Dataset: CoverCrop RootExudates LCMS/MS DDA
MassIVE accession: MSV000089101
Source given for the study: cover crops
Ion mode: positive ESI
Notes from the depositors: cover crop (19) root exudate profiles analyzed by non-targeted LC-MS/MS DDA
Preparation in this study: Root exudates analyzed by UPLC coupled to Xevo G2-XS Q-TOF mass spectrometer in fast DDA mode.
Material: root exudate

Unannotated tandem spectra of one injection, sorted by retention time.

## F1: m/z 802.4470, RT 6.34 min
mz | RA [%]
:-: | :-:
296.136 | 1
435.144 | 1
450.240 | 1
473.193 | 2
509.238 | 1
516.390 | 1
541.111 | 1
549.117 | 1
593.637 | 2
594.556 | 1
612.223 | 1
649.262 | 1
667.229 | 2
672.059 | 1
704.852 | 1
739.337 | 1
758.350 | 1
759.052 | 1
759.431 | 1
764.187 | 1
793.374 | 1
802.451 | 100

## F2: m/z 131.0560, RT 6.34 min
mz | RA [%]
:-: | :-:
65.038 | 10
69.935 | 4
69.995 | 7
77.042 | 3
84.949 | 3
87.969 | 2
91.054 | 100
92.069 | 5
98.963 | 6
103.052 | 5
103.057 | 4
105.074 | 4
115.055 | 61
116.055 | 5
116.065 | 7
117.067 | 5
122.959 | 3
124.965 | 3
128.063 | 5
129.071 | 3

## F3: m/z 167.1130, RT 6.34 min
mz | RA [%]
:-: | :-:
56.910 | 5
67.056 | 5
67.933 | 8
77.041 | 3
79.050 | 4
79.057 | 11
81.069 | 3
82.054 | 3
83.049 | 9
84.961 | 100
93.072 | 4
97.073 | 5
108.080 | 4
110.056 | 3
127.053 | 20
137.074 | 5
139.061 | 12
140.049 | 4
141.066 | 4
152.059 | 4
165.068 | 9

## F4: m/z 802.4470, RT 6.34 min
mz | RA [%]
:-: | :-:
352.071 | 1
353.233 | 2
375.187 | 1
450.277 | 1
471.206 | 1
472.135 | 2
473.172 | 2
473.193 | 2
519.079 | 1
570.244 | 1
639.229 | 1
665.340 | 1
667.245 | 1
668.314 | 1
694.748 | 2
702.198 | 1
705.421 | 1
741.271 | 1
750.338 | 1
756.202 | 1
761.193 | 1
802.451 | 100

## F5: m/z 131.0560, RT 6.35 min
mz | RA [%]
:-: | :-:
65.040 | 6
69.994 | 7
82.061 | 6
89.044 | 5
90.042 | 7
91.052 | 90
91.057 | 100
92.059 | 6
95.956 | 7
97.954 | 9
98.965 | 5
103.056 | 7
105.068 | 6
115.054 | 51
115.062 | 20
116.059 | 39
116.067 | 9
117.052 | 7
122.961 | 14
124.974 | 7
128.068 | 17
129.067 | 10

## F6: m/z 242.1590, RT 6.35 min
mz | RA [%]
:-: | :-:
105.038 | 20
106.064 | 12
133.069 | 16
134.979 | 18
157.089 | 25
170.106 | 19
171.107 | 100
184.113 | 55
185.111 | 21
185.123 | 46
186.119 | 11
186.132 | 22
198.104 | 11
198.128 | 47
199.133 | 60
199.145 | 23
202.070 | 14
205.139 | 19
209.130 | 23
213.148 | 39
214.160 | 20
227.165 | 14

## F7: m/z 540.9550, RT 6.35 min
mz | RA [%]
:-: | :-:
95.052 | 24
113.103 | 25
144.074 | 32
177.115 | 69
188.108 | 21
195.135 | 18
210.120 | 100
211.118 | 22
220.976 | 28
241.112 | 23
243.097 | 23
254.140 | 21
306.159 | 20
369.188 | 37
380.274 | 18
418.194 | 65
427.219 | 32
496.139 | 40
504.803 | 28
508.277 | 25
510.118 | 22
524.277 | 34

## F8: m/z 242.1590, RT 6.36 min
mz | RA [%]
:-: | :-:
109.066 | 12
129.078 | 15
143.082 | 12
157.090 | 14
171.108 | 70
173.115 | 11
184.090 | 13
184.103 | 53
184.114 | 100
184.124 | 45
185.120 | 52
186.132 | 39
198.129 | 24
199.135 | 50
199.150 | 11
200.141 | 21
200.157 | 14
201.154 | 25
212.138 | 15
213.152 | 88
226.162 | 20
227.166 | 20

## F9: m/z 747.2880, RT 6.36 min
mz | RA [%]
:-: | :-:
229.042 | 2
352.212 | 2
370.759 | 12
375.125 | 3
375.203 | 3
375.220 | 6
376.216 | 4
417.049 | 54
417.063 | 100
418.052 | 7
418.072 | 12
570.092 | 4
572.584 | 4
609.214 | 3
623.735 | 3
693.436 | 9
701.432 | 3
711.272 | 3
712.347 | 3
729.240 | 3
743.037 | 3
747.281 | 7

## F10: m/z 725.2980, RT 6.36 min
mz | RA [%]
:-: | :-:
165.090 | 2
236.122 | 3
283.153 | 3
335.203 | 7
336.200 | 2
347.153 | 2
353.217 | 39
353.230 | 100
354.218 | 8
354.232 | 12
395.076 | 2
398.297 | 2
468.038 | 2
492.119 | 2
534.222 | 8
545.022 | 3
607.214 | 7
622.073 | 2
685.136 | 2
688.602 | 2
711.141 | 4
725.288 | 5

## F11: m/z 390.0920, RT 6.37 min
mz | RA [%]
:-: | :-:
65.036 | 6
121.026 | 5
136.036 | 5
139.042 | 6
149.024 | 100
149.032 | 32
155.989 | 5
168.141 | 5
189.057 | 8
198.957 | 5
207.065 | 29
207.076 | 7
208.071 | 9
233.942 | 6
297.036 | 14
297.052 | 18
299.244 | 4
331.065 | 4
335.178 | 5
355.081 | 19
360.169 | 4
372.161 | 6

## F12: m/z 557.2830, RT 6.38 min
mz | RA [%]
:-: | :-:
89.061 | 41
141.065 | 49
162.051 | 36
162.073 | 36
198.081 | 34
221.138 | 41
281.065 | 32
281.106 | 34
284.134 | 49
308.171 | 42
343.124 | 31
355.095 | 58
408.185 | 37
415.236 | 56
429.758 | 61
437.185 | 75
458.129 | 36
471.828 | 34
477.182 | 42
497.249 | 100
515.100 | 47
548.276 | 34

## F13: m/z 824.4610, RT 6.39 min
mz | RA [%]
:-: | :-:
361.106 | 5
363.122 | 4
385.228 | 6
400.167 | 3
435.354 | 3
438.406 | 3
475.508 | 3
518.307 | 6
523.937 | 6
546.270 | 4
561.247 | 6
570.814 | 7
585.270 | 5
592.183 | 5
624.771 | 4
691.313 | 6
702.025 | 11
708.457 | 3
748.753 | 7
779.172 | 3
780.203 | 4
824.462 | 100

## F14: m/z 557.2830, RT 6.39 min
mz | RA [%]
:-: | :-:
133.105 | 100
161.098 | 55
226.141 | 25
248.126 | 28
260.164 | 31
287.009 | 25
300.097 | 48
324.208 | 42
360.240 | 40
406.108 | 26
406.170 | 31
413.227 | 36
424.255 | 28
440.880 | 31
452.129 | 31
476.047 | 26
503.380 | 33
507.811 | 36
527.919 | 29
539.301 | 36
547.099 | 26
552.348 | 26

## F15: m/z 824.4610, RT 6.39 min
mz | RA [%]
:-: | :-:
261.034 | 3
261.167 | 3
354.233 | 3
417.226 | 3
509.147 | 3
524.333 | 3
531.120 | 3
545.161 | 3
557.174 | 3
605.130 | 5
639.316 | 3
655.168 | 6
681.157 | 7
682.918 | 5
714.433 | 4
753.942 | 3
779.128 | 3
788.293 | 3
800.610 | 3
806.422 | 3
809.333 | 3
824.462 | 100

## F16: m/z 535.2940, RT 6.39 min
mz | RA [%]
:-: | :-:
133.082 | 26
158.965 | 18
168.184 | 27
177.114 | 24
231.103 | 18
257.072 | 19
276.113 | 18
337.159 | 18
360.232 | 22
363.779 | 23
373.270 | 28
385.183 | 20
407.115 | 22
408.051 | 28
415.215 | 18
435.179 | 31
454.204 | 22
494.452 | 19
495.277 | 24
500.190 | 20
506.750 | 18
535.289 | 100

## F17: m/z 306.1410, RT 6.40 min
mz | RA [%]
:-: | :-:
96.045 | 8
103.023 | 8
120.043 | 12
133.024 | 19
148.039 | 100
148.045 | 46
149.033 | 21
149.041 | 13
149.053 | 16
155.086 | 11
156.902 | 23
166.047 | 18
181.091 | 15
195.084 | 12
205.190 | 12
207.109 | 12
207.122 | 9
223.121 | 8
230.122 | 83
231.129 | 13
261.141 | 19
289.183 | 8

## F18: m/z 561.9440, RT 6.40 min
mz | RA [%]
:-: | :-:
99.079 | 50
170.043 | 69
190.038 | 98
190.142 | 85
221.189 | 50
286.097 | 50
333.410 | 69
334.991 | 52
349.130 | 58
354.970 | 54
397.305 | 63
411.247 | 63
420.305 | 63
435.182 | 69
443.135 | 54
456.299 | 52
469.180 | 50
474.863 | 52
501.791 | 100
508.240 | 56
526.350 | 48
535.076 | 50

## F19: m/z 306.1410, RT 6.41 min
mz | RA [%]
:-: | :-:
133.030 | 7
148.040 | 100
149.040 | 11
151.080 | 11
161.095 | 8
165.131 | 6
170.078 | 5
173.135 | 7
200.064 | 26
214.172 | 11
230.108 | 6
230.119 | 6
230.127 | 6
245.126 | 5
247.114 | 14
248.162 | 10
252.185 | 7
261.164 | 5
264.138 | 6
266.191 | 5
288.269 | 5
289.031 | 9

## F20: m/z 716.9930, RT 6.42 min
mz | RA [%]
:-: | :-:
89.057 | 41
133.084 | 47
150.035 | 100
161.093 | 90
189.110 | 49
225.957 | 41
239.137 | 57
312.194 | 65
347.199 | 53
367.050 | 51
395.230 | 86
444.193 | 45
449.030 | 55
549.198 | 45
587.695 | 43
617.952 | 45
619.136 | 49
619.365 | 47
640.046 | 57
654.054 | 67
699.425 | 43
701.396 | 47

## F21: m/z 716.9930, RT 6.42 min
mz | RA [%]
:-: | :-:
99.047 | 68
118.088 | 18
133.085 | 42
159.067 | 18
161.078 | 38
233.050 | 39
301.176 | 24
354.226 | 20
415.203 | 19
513.507 | 18
551.347 | 20
552.478 | 18
604.894 | 27
614.087 | 21
635.964 | 38
660.863 | 19
673.240 | 40
687.383 | 100
695.541 | 20
700.523 | 59
708.969 | 23
716.984 | 74

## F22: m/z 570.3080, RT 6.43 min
mz | RA [%]
:-: | :-:
144.073 | 85
188.106 | 100
207.141 | 36
210.105 | 61
210.114 | 82
210.145 | 37
212.121 | 46
229.033 | 63
255.115 | 49
293.186 | 52
369.047 | 36
427.248 | 61
445.737 | 37
450.066 | 45
465.373 | 40
468.322 | 81
485.973 | 37
517.406 | 37
535.833 | 37
553.330 | 40
554.070 | 51

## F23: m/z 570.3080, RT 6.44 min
mz | RA [%]
:-: | :-:
111.010 | 37
133.087 | 71
133.103 | 30
135.936 | 44
144.074 | 72
144.085 | 100
166.087 | 79
188.109 | 61
232.138 | 67
281.109 | 34
353.170 | 31
384.167 | 34
401.094 | 43
409.176 | 38
448.701 | 42
473.676 | 44
484.037 | 34
499.282 | 39
500.329 | 72
519.272 | 38
521.233 | 37
547.608 | 30

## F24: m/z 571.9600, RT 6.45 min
mz | RA [%]
:-: | :-:
83.092 | 65
112.106 | 29
173.074 | 25
187.132 | 33
201.171 | 28
228.159 | 29
233.158 | 36
312.075 | 40
319.136 | 46
320.080 | 81
322.150 | 25
345.125 | 45
364.179 | 34
371.165 | 27
409.094 | 31
446.056 | 35
448.331 | 39
453.747 | 28
464.327 | 100
471.341 | 25
488.384 | 42
563.415 | 49

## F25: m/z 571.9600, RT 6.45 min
mz | RA [%]
:-: | :-:
91.061 | 83
145.098 | 39
201.121 | 52
267.108 | 35
276.723 | 52
283.183 | 76
291.897 | 39
302.192 | 37
332.094 | 56
378.273 | 50
388.007 | 85
396.179 | 72
407.770 | 43
428.085 | 76
472.710 | 37
499.654 | 39
505.955 | 65
511.731 | 43
518.343 | 54
536.344 | 44
543.737 | 44
544.284 | 100

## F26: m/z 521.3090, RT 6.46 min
mz | RA [%]
:-: | :-:
140.113 | 46
141.015 | 43
153.055 | 62
167.030 | 34
179.072 | 34
222.111 | 41
226.113 | 36
230.171 | 100
236.851 | 33
251.131 | 33
254.854 | 66
264.933 | 39
352.947 | 39
378.189 | 33
389.005 | 56
398.957 | 36
414.273 | 66
422.046 | 54
431.232 | 41
477.265 | 39
481.235 | 46
481.684 | 33

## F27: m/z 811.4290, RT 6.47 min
mz | RA [%]
:-: | :-:
145.052 | 14
239.169 | 7
467.755 | 5
523.327 | 6
539.048 | 7
559.554 | 6
613.074 | 5
617.122 | 5
633.851 | 5
645.037 | 6
651.577 | 7
679.942 | 7
693.909 | 5
712.741 | 5
728.466 | 6
729.902 | 5
729.973 | 5
765.225 | 9
777.473 | 6
787.122 | 5
794.392 | 5
811.436 | 100

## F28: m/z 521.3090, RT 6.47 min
mz | RA [%]
:-: | :-:
97.102 | 36
133.085 | 55
219.163 | 36
235.059 | 55
235.079 | 47
241.148 | 38
262.105 | 36
266.116 | 49
279.098 | 38
292.107 | 38
294.209 | 42
303.971 | 40
348.168 | 40
375.070 | 44
385.096 | 100
403.165 | 42
422.201 | 58
433.815 | 56
435.197 | 45
475.203 | 51
481.154 | 44
482.055 | 71

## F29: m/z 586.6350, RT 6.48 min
mz | RA [%]
:-: | :-:
135.085 | 75
177.112 | 50
221.118 | 73
261.095 | 52
289.038 | 44
301.063 | 44
303.082 | 44
303.205 | 73
348.230 | 63
361.306 | 54
369.045 | 52
420.301 | 48
433.182 | 65
445.912 | 100
450.202 | 52
451.066 | 71
457.159 | 52
480.994 | 56
514.300 | 48
546.094 | 50
551.815 | 56
559.304 | 50

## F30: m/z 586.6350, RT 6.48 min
mz | RA [%]
:-: | :-:
89.057 | 4
99.046 | 4
109.026 | 5
129.075 | 7
284.224 | 6
323.124 | 5
341.155 | 4
361.104 | 5
371.190 | 5
423.243 | 7
451.662 | 4
467.326 | 5
471.267 | 5
491.243 | 4
500.217 | 4
514.979 | 4
552.293 | 4
568.318 | 4
570.173 | 4
570.338 | 6
579.297 | 4
586.641 | 100
